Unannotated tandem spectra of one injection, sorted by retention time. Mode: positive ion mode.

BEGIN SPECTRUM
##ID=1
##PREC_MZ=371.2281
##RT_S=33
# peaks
133.086=10000
89.061=9121
177.111=4038
195.125=805
327.200=697
240.148=625
84.078=613
110.957=577
221.146=565
267.002=553
107.072=541
133.023=541
171.128=529
311.290=505
222.149=481
294.989=481
320.674=481
182.056=457
212.126=457
227.107=457
232.090=445
283.170=445
END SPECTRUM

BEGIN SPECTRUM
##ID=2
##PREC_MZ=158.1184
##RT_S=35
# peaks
158.118=10000
97.067=1815
125.004=1136
152.998=373
114.057=353
123.023=315
133.972=287
135.944=248
151.960=248
128.952=210
115.965=201
126.830=172
END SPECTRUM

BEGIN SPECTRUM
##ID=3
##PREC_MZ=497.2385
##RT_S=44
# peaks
497.237=10000
495.243=1841
282.992=225
495.314=225
251.981=216
437.200=201
486.206=201
166.970=197
422.177=197
164.118=192
187.152=192
238.919=187
363.058=182
481.241=182
259.091=177
296.942=177
169.031=173
214.147=173
367.106=173
399.944=173
227.021=163
319.094=163
END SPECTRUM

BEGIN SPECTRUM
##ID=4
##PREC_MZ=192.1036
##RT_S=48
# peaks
192.106=10000
146.060=4851
79.057=2400
174.093=1700
165.014=1650
170.900=1500
145.940=1450
174.058=1450
132.959=1400
186.938=1300
141.022=1250
148.099=1050
150.092=950
146.983=900
134.031=550
END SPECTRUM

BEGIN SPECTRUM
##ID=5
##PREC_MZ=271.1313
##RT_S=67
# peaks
271.133=10000
163.030=3811
229.221=2336
121.030=2131
233.065=1926
113.046=1885
260.082=1803
147.091=1721
100.990=1558
129.076=1558
166.096=1394
192.995=1394
141.001=1353
185.929=1353
173.133=1311
241.037=1271
261.023=1271
235.076=1147
145.016=1107
207.013=1066
97.968=1025
269.096=942
END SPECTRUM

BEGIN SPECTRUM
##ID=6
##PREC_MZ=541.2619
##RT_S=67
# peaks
541.260=10000
539.273=4927
481.258=1664
361.739=939
501.948=791
516.535=725
232.145=709
220.074=692
482.261=692
217.152=676
376.053=676
211.929=643
253.147=643
538.418=626
390.995=609
419.330=609
211.004=544
407.906=527
409.159=527
414.071=511
539.191=511
135.084=494
END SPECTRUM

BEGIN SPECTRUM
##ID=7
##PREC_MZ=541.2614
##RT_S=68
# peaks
541.264=10000
539.270=5908
481.245=1005
341.104=765
163.121=704
451.232=690
419.888=660
371.101=615
206.172=600
393.073=555
387.063=540
256.132=525
384.887=525
436.887=510
463.240=510
213.011=465
378.982=465
396.974=465
520.105=450
159.061=435
448.313=420
374.719=405
END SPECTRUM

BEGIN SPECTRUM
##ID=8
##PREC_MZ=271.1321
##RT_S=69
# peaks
271.133=10000
251.081=2820
174.074=2778
198.056=2350
233.070=2222
167.079=1624
148.057=1581
149.107=1538
156.070=1453
207.059=1453
185.019=1367
112.091=1324
173.998=1111
176.949=1068
241.039=1025
260.052=1025
223.105=940
223.905=940
183.030=897
199.097=897
END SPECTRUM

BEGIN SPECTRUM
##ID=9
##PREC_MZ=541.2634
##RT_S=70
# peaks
541.263=10000
539.266=4050
245.086=486
354.845=442
256.026=389
257.049=389
291.068=389
138.023=336
516.727=336
538.269=336
151.047=327
154.002=327
193.116=327
337.197=327
228.891=318
351.222=318
482.246=318
492.660=318
451.494=309
465.486=309
185.950=292
361.048=292
END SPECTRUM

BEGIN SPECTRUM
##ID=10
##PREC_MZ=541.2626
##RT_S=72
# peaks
541.263=10000
539.265=7539
481.267=1677
337.657=555
222.026=530
165.165=504
215.139=504
145.999=492
482.273=479
520.243=441
361.285=429
362.006=429
537.143=429
107.048=416
279.103=403
337.191=403
341.854=403
110.070=391
437.238=391
494.216=391
339.110=378
349.923=353
END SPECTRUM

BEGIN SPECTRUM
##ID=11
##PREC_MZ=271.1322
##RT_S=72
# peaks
271.130=10000
181.040=2327
265.075=1412
163.153=1357
233.068=1136
151.013=1053
251.089=1053
207.936=1025
163.028=997
161.061=969
224.063=969
121.062=942
269.176=942
251.066=914
157.017=886
189.022=886
207.059=859
253.080=859
220.108=776
247.038=720
252.030=720
110.074=693
END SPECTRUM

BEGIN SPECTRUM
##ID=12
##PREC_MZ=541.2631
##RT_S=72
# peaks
541.264=10000
539.269=8408
481.254=3306
289.085=1061
393.052=1041
291.986=837
186.895=776
210.225=755
292.918=755
197.995=714
264.922=694
265.245=694
359.133=694
404.006=673
133.065=653
262.895=653
332.160=653
515.737=653
217.105=633
268.150=633
339.992=592
213.049=571
END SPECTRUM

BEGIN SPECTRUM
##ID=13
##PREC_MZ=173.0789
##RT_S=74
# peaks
173.081=10000
150.018=3784
84.958=3064
122.018=2117
148.978=1982
131.980=1802
162.008=1396
131.949=1351
132.002=1306
125.989=1261
127.076=1216
103.955=1081
156.102=991
167.978=991
89.940=946
130.963=811
103.921=676
110.101=540
END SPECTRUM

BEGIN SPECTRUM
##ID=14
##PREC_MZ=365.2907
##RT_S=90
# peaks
183.150=10000
156.141=6479
158.029=1035
85.068=931
100.075=911
190.090=891
118.086=828
337.209=828
184.150=766
289.093=766
280.113=724
283.182=724
191.023=704
245.152=704
207.980=683
210.929=683
183.066=662
153.065=642
317.099=642
247.104=621
281.104=621
337.944=621
END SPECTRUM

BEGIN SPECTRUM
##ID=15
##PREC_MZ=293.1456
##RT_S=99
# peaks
241.036=10000
223.032=4092
259.046=2462
206.120=2424
269.035=2386
225.029=1970
169.048=1895
161.066=1591
119.035=1553
89.060=1515
205.022=1477
187.029=1439
181.046=1401
202.109=1364
205.092=1288
239.002=1288
196.041=1250
207.056=1250
211.038=1212
270.878=1136
255.112=1061
110.966=1023
END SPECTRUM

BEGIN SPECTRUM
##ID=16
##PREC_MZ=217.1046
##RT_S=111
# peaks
217.106=10000
215.097=1771
132.997=1215
91.053=1111
150.968=972
END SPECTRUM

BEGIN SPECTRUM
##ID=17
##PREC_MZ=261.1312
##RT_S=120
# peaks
261.130=10000
175.003=1186
201.129=1107
250.901=1107
209.067=1028
129.078=909
236.953=790
129.134=751
200.930=712
145.897=632
211.767=553
END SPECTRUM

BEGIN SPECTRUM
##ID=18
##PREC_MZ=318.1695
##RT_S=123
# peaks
255.234=10000
131.978=7314
208.910=6719
252.094=6719
127.082=6269
309.187=6120
187.091=5674
273.029=5674
181.055=5525
90.063=5376
145.898=5376
89.059=4926
137.060=4926
192.988=4777
260.066=4777
270.205=4628
177.981=4480
201.048=4480
245.129=4480
175.080=4329
185.989=4180
188.083=4180
END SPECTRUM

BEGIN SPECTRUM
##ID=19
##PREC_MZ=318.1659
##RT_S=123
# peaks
318.167=10000
159.969=2571
89.059=1388
221.155=951
146.093=925
133.081=900
198.076=900
298.206=900
316.164=900
225.978=848
131.107=823
159.094=771
174.081=745
165.004=720
294.046=694
145.020=643
299.231=540
216.862=360
220.945=334
END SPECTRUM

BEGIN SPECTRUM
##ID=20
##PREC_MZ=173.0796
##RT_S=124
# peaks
173.079=10000
150.018=3679
143.978=1818
148.974=1646
122.014=1428
149.968=1428
84.963=1385
130.967=1125
143.998=1125
END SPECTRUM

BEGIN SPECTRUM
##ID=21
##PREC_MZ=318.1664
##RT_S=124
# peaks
318.164=10000
133.091=1541
103.040=948
190.981=924
308.673=877
315.658=853
207.133=806
156.886=782
203.102=782
285.899=782
316.153=758
84.083=735
129.053=711
183.099=711
132.075=687
269.845=663
209.058=640
229.097=592
253.074=569
209.012=379
207.044=308
END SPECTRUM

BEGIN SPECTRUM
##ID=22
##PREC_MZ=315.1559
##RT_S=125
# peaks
315.157=10000
126.092=1586
207.051=1586
240.115=1506
277.093=1370
179.018=1213
251.076=1096
89.062=998
131.055=881
263.906=861
87.011=822
122.039=822
197.026=803
87.040=743
120.083=743
183.124=743
231.066=743
99.078=724
257.098=685
119.080=646
208.985=646
241.025=646
END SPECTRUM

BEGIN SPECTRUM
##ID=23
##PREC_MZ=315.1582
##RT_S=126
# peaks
315.158=10000
251.079=1838
133.086=1688
131.052=1511
277.204=1234
224.898=1083
188.103=1058
166.087=1033
198.153=1008
218.098=1008
266.906=1008
144.073=983
282.144=957
137.016=932
180.927=932
200.019=932
207.054=932
313.206=932
236.133=907
297.116=881
300.263=881
120.082=856
END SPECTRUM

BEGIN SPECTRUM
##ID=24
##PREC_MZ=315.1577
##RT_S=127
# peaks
315.155=10000
251.080=2583
166.091=2159
117.056=2019
221.149=1925
97.067=1831
142.997=1831
161.065=1831
256.896=1783
197.051=1737
160.077=1691
295.137=1643
89.063=1597
206.045=1597
179.025=1549
181.038=1549
224.006=1549
165.071=1503
269.094=1503
296.128=1503
132.101=1455
233.068=1455
END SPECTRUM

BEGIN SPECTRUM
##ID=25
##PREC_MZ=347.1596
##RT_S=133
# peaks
347.160=10000
89.058=1443
204.071=1169
206.074=1111
345.194=1092
165.078=1014
226.108=955
299.989=955
211.007=936
187.036=858
326.153=858
183.043=818
325.104=818
217.033=799
181.039=721
192.011=702
245.157=702
287.173=702
228.057=682
147.040=663
255.118=663
345.293=643
END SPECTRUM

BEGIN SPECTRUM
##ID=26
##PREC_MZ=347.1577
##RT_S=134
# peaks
347.161=10000
204.072=1949
89.062=1720
147.046=1537
133.087=1467
345.191=1307
163.039=1101
106.064=1055
301.084=941
157.108=917
182.065=917
271.854=917
116.948=895
128.064=872
149.056=872
125.975=848
159.982=848
138.035=826
153.064=826
173.064=826
323.084=826
185.109=803
END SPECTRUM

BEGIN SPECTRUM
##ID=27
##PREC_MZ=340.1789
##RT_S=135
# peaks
340.179=10000
89.060=491
102.069=364
196.027=271
161.098=243
338.168=232
208.054=221
155.068=215
161.132=215
178.096=215
279.097=210
283.097=204
87.042=199
117.063=199
143.031=199
162.970=199
333.807=199
180.994=193
90.064=188
94.073=188
204.009=188
211.752=182
END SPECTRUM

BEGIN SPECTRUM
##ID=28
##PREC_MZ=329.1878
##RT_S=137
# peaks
89.061=10000
133.086=5806
166.092=4153
177.115=1904
221.139=1597
124.080=1443
107.071=1423
134.091=1212
220.069=1115
175.096=884
125.103=807
189.100=769
269.131=769
287.147=769
270.058=731
274.138=712
133.031=692
146.096=692
237.114=692
313.179=692
144.103=673
243.119=654
END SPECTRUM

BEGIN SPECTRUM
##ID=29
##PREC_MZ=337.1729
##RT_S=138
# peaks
337.172=10000
146.094=2712
196.085=2576
335.179=2407
163.031=2339
89.057=2034
126.098=1967
181.041=1932
161.067=1763
293.975=1694
319.168=1694
317.146=1559
124.079=1526
308.914=1492
210.120=1390
214.874=1390
261.044=1356
120.080=1288
161.013=1288
180.982=1254
205.093=1254
265.157=1220
END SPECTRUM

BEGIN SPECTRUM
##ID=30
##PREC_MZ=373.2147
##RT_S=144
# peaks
89.060=10000
133.087=6001
144.079=4163
166.092=2323
177.113=1814
221.134=1416
129.050=1205
146.093=1168
195.119=870
287.134=708
346.240=634
178.989=584
168.137=522
328.222=522
371.123=522
371.323=522
133.173=509
124.081=497
248.157=497
188.096=485
314.230=485
164.109=472
END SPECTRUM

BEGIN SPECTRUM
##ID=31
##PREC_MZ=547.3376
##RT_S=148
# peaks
547.338=10000
89.061=1252
529.260=1030
529.324=839
377.229=768
469.312=768
530.299=707
177.111=697
144.081=667
137.083=637
483.261=626
252.165=576
319.196=566
169.101=545
195.119=545
181.097=535
201.112=535
124.078=525
232.129=525
334.222=525
254.981=515
309.191=505
END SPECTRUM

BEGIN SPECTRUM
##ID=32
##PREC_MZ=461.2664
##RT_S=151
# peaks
89.060=10000
133.086=6431
177.112=3892
144.077=3450
166.090=1676
283.175=948
443.315=803
102.069=798
155.103=709
188.104=704
134.090=662
441.299=615
80.054=469
458.224=437
175.098=408
113.097=366
375.202=366
458.731=347
193.108=338
87.044=324
107.074=324
459.273=324
END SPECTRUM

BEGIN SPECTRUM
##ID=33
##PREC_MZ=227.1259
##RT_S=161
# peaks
227.128=10000
91.053=1106
141.001=1017
165.064=797
93.074=775
145.042=775
212.248=775
163.087=730
181.946=708
107.082=686
113.097=686
128.950=686
181.084=686
107.044=663
167.065=597
181.113=597
207.171=597
208.042=553
114.973=531
102.006=332
196.883=332
223.808=332
END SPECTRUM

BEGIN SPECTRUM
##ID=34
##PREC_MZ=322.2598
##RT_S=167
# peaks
322.257=10000
230.213=2106
132.101=801
211.109=739
290.176=702
126.096=677
83.084=566
254.114=566
109.100=529
270.775=505
255.123=493
298.023=493
79.055=456
123.082=456
224.098=456
107.088=443
129.074=443
188.073=443
320.107=443
149.099=406
104.061=394
169.075=394
END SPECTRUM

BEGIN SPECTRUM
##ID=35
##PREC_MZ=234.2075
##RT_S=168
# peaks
234.207=10000
186.187=1626
145.109=1445
150.100=1115
119.086=1085
196.021=1054
157.081=964
160.116=964
216.203=964
228.913=934
142.123=873
150.969=723
124.112=632
232.187=392
END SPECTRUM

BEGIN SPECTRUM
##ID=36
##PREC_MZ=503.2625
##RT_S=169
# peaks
503.264=10000
133.087=1469
382.351=1410
501.276=1309
89.058=1074
102.068=889
146.091=822
157.096=730
80.056=679
199.144=562
210.115=554
423.293=545
500.246=545
275.200=537
120.079=512
383.360=512
170.058=503
444.213=453
501.319=453
159.116=436
166.089=428
170.022=428
END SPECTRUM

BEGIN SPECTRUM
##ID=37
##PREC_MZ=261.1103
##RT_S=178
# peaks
88.076=10000
214.215=3057
120.069=2096
136.072=2008
206.184=1965
225.963=1921
216.219=1659
240.040=1615
241.144=1572
133.103=1397
226.124=1310
191.147=1179
214.920=1091
231.913=786
259.111=742
END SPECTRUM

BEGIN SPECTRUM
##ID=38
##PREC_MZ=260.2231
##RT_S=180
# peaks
260.224=10000
214.218=1183
198.208=955
248.908=809
218.151=789
258.242=789
147.081=726
137.005=706
113.059=664
147.065=664
185.129=664
221.069=623
93.072=540
120.063=519
229.133=519
88.076=498
107.083=498
END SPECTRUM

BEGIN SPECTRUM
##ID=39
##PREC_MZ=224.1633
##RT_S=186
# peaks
224.160=10000
157.102=1366
151.080=1245
196.973=1165
160.076=803
102.963=602
END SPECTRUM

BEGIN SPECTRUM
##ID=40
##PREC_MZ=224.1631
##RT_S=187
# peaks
224.166=10000
201.131=2559
201.154=1953
159.121=1768
159.973=1768
119.088=1675
163.110=1628
95.050=1581
150.086=1116
159.174=512
END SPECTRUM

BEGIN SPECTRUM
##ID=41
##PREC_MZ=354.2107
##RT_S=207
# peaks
331.194=10000
313.186=3516
332.199=2563
91.054=2063
314.188=1837
187.034=1632
119.085=1383
333.204=1134
93.995=1111
265.134=952
105.069=862
107.082=839
142.959=839
186.984=793
145.094=771
296.174=748
297.241=748
185.026=726
224.091=703
165.055=681
136.083=657
295.162=657
END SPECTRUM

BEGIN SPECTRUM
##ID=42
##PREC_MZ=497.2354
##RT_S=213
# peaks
497.236=10000
495.254=7759
435.235=2561
437.218=2047
133.101=1143
375.212=922
79.054=657
438.224=657
175.148=640
101.063=591
441.337=591
91.054=519
436.236=508
95.085=480
317.173=480
80.058=431
147.083=397
182.006=397
119.084=375
165.092=375
176.158=375
131.086=359
END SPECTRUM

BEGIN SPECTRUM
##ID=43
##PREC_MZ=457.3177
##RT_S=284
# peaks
457.318=10000
137.046=9976
454.301=1541
138.051=659
455.349=596
89.060=500
315.177=494
454.809=440
81.072=412
291.231=403
119.035=345
135.118=342
149.100=330
128.070=323
455.306=311
294.240=291
133.097=285
215.179=276
109.102=273
83.053=263
437.343=253
121.067=250
END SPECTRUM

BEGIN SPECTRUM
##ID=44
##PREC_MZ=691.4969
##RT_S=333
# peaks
691.497=10000
283.264=1594
89.060=87
87.045=76
133.085=71
END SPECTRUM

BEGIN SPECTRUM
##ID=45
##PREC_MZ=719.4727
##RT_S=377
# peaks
719.472=10000
717.479=6309
319.135=281
311.290=270
93.072=181
556.474=156
117.092=143
717.743=136
363.167=131
347.180=120
182.108=118
588.890=118
274.198=116
309.267=113
490.562=111
717.233=111
453.322=109
186.125=107
77.079=97
339.263=97
281.247=95
414.294=95
END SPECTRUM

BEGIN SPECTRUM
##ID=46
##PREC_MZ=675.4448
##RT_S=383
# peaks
675.444=10000
673.452=6060
311.293=425
536.513=358
672.461=307
175.134=290
87.044=257
179.187=252
135.114=244
283.267=227
145.101=223
597.417=215
126.097=206
274.108=206
115.073=198
284.270=198
133.100=193
537.525=193
657.461=189
438.343=181
615.450=181
294.729=177
END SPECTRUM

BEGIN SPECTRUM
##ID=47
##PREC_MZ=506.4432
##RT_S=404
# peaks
311.296=10000
312.297=1886
506.442=1707
283.265=1354
125.099=415
445.344=338
373.280=323
461.372=292
123.117=251
195.122=251
81.070=236
138.106=231
355.328=220
150.117=210
207.116=205
83.087=200
145.066=200
109.100=190
303.904=190
434.310=190
161.115=179
120.043=174
END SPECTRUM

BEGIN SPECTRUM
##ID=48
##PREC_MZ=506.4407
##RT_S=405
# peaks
311.294=10000
506.443=2520
504.433=1013
312.309=984
137.137=730
311.217=730
266.248=685
461.380=685
503.427=685
187.151=626
208.182=626
256.208=581
271.145=566
89.057=551
105.068=551
389.258=551
101.058=536
179.180=507
386.253=507
269.247=492
283.266=492
193.151=477
END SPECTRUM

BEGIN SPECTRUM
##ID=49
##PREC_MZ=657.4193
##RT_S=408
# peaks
657.419=10000
585.399=1912
586.400=527
311.291=453
319.135=414
373.143=304
527.395=273
347.128=225
655.473=208
357.253=177
93.070=175
285.248=172
109.106=166
337.262=166
310.286=158
290.135=155
148.111=146
356.275=146
133.104=138
355.260=138
613.442=138
527.491=132
END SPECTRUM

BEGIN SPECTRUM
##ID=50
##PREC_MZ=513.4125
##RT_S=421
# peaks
513.412=10000
142.026=1174
121.104=179
511.381=153
240.155=123
249.260=98
95.087=93
97.064=88
445.384=75
241.212=70
123.119=65
275.189=65
153.055=63
272.277=63
370.370=63
483.801=61
510.497=61
511.236=61
81.071=60
83.088=60
172.006=60
183.169=60
END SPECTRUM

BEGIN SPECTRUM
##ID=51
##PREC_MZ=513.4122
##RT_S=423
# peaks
513.413=10000
142.027=1790
510.396=215
143.031=174
339.288=159
511.452=109
189.093=102
133.103=100
498.469=100
160.115=86
484.869=84
231.131=82
240.156=82
469.308=82
284.274=79
289.185=79
109.105=77
227.106=77
369.354=77
105.035=75
147.116=75
121.047=72
END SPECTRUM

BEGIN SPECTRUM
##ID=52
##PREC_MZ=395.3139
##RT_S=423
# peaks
395.313=10000
393.314=1650
350.337=507
255.227=460
167.082=436
157.098=413
84.092=401
95.088=378
191.075=354
333.366=354
161.135=318
145.102=307
158.108=271
219.170=259
160.123=201
END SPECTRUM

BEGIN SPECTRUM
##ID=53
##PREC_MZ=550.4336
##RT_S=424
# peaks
311.295=10000
312.299=1925
550.430=625
151.126=309
225.126=279
243.133=250
197.127=242
313.299=238
179.120=196
89.059=179
337.248=170
189.166=142
81.069=141
205.106=137
266.133=129
527.403=129
239.148=118
296.219=113
267.140=111
END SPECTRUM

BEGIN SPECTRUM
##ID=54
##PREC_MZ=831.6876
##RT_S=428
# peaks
311.296=10000
283.264=9878
312.299=2047
284.267=1699
313.302=270
285.272=147
715.519=137
123.117=107
415.352=101
END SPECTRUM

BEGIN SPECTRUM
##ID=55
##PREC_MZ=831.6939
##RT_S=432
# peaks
283.264=10000
311.295=9492
284.267=2272
312.299=1908
285.270=220
313.311=161
89.061=136
END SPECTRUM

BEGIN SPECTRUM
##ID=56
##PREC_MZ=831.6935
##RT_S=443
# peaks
283.264=10000
311.295=9688
284.268=1711
312.298=1681
156.103=215
117.093=179
285.273=162
327.289=157
339.329=110
415.358=103
313.302=101
END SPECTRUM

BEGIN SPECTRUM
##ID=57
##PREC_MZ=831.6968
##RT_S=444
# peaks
283.264=10000
311.295=9233
312.298=1964
284.267=1814
339.325=321
340.329=296
156.104=226
264.269=203
313.305=177
285.270=175
175.130=115
214.147=115
117.091=106
489.420=103
109.103=101
END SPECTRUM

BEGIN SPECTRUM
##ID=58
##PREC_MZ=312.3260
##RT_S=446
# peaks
312.326=10000
265.260=873
172.147=376
310.305=376
247.245=366
81.073=355
270.283=355
275.278=335
116.109=294
239.151=264
293.284=254
83.087=223
286.268=203
132.865=132
END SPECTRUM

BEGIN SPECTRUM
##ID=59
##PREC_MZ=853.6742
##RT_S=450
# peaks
853.675=10000
311.294=652
283.265=500
312.298=291
284.268=277
849.721=255
850.725=182
851.737=63
313.300=57
597.438=54
END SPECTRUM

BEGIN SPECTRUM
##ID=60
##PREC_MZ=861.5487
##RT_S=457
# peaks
163.112=10000
527.299=6572
471.236=6104
415.173=5107
429.372=4861
581.236=3469
637.303=3030
638.307=2421
219.175=2141
528.304=2120
149.060=1970
582.242=1730
430.377=1677
619.291=1637
472.240=1597
416.177=1381
693.360=1295
731.417=1243
675.352=1215
98.983=1011
694.367=796
563.225=780
END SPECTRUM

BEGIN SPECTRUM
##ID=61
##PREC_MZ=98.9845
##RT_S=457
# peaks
98.985=10000
80.975=1024
END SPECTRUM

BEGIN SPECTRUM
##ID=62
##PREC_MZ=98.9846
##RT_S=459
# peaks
98.985=10000
80.974=1392
END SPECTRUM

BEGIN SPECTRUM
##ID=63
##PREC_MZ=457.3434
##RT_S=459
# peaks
457.339=10000
397.384=1392
372.360=930
398.393=605
289.154=596
157.102=434
428.890=397
398.453=379
152.143=370
216.106=370
112.079=325
264.187=316
170.196=307
199.154=307
161.097=289
147.047=280
415.388=280
133.098=262
123.113=253
187.030=253
307.222=253
121.100=244
END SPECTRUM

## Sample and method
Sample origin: Homo sapiens
Acquired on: maXis
Preparation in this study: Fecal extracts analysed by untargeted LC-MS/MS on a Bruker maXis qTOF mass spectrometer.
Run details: method: maXis qTOF LC-MS/MS; plant types per week: fewer than 5; material: feces
Data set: Feature-Based Molecular Networking Workshop - American Gut subset with metadata for plant consumption
Tags: AMG, workshop, feature-based molecular networking
